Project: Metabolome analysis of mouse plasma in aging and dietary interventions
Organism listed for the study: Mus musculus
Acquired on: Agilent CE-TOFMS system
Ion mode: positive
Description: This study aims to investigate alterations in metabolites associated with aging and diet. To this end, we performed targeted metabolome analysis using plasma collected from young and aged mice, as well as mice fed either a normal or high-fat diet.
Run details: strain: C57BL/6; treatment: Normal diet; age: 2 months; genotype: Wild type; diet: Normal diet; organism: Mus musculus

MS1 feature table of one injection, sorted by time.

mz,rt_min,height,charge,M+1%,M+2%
68.017,11.39,3.9e3,-,-,-
101.009,11.39,2.7e3,-,-,-
83.149,11.41,2.6e3,-,-,-
135.028,11.42,3.6e3,-,-,-
487.358,11.42,2.7e3,-,-,-
116.996,11.43,5.5e3,-,-,-
93.050,11.43,4.3e3,-,-,-
267.228,11.43,2.5e3,-,-,-
201.117,11.43,2.3e3,-,-,-
170.094,11.44,6.9e3,-,-,-
67.314,11.48,2.6e3,-,-,-
129.033,11.50,1.0e4,-,-,-
66.019,11.50,8.6e3,-,-,-
107.072,11.50,3.7e3,-,-,-
64.980,11.50,2.7e3,-,-,-
65.808,11.51,1.2e4,-,-,-
251.073,11.53,2.6e3,-,-,-
66.230,11.54,8.1e3,-,-,-
66.827,11.54,3.7e3,-,-,-
67.257,11.54,2.8e3,-,-,-
164.992,11.57,2.3e3,-,-,-
413.330,11.58,3.4e3,-,-,-
64.784,11.58,2.3e3,-,-,-
191.141,11.59,4.2e3,-,-,-
311.254,11.60,4.8e3,-,-,-
203.078,11.60,2.8e3,-,-,-
165.006,11.61,2.4e3,-,-,-
487.358,11.62,2.9e3,-,-,-
116.996,11.64,4.7e3,-,-,-
66.578,11.67,4.6e3,-,-,-
385.298,11.67,2.4e3,-,-,-
66.333,11.68,6.5e3,-,-,-
55.037,11.69,1.1e4,-,-,-
66.366,11.69,6.3e3,-,-,-
107.077,11.69,3.2e3,-,-,-
93.054,11.70,4.1e3,-,-,-
66.639,11.71,4.2e3,-,-,-
97.172,11.72,6.5e3,-,-,-
83.149,11.72,2.8e3,-,-,-
129.033,11.74,1.0e4,-,-,-
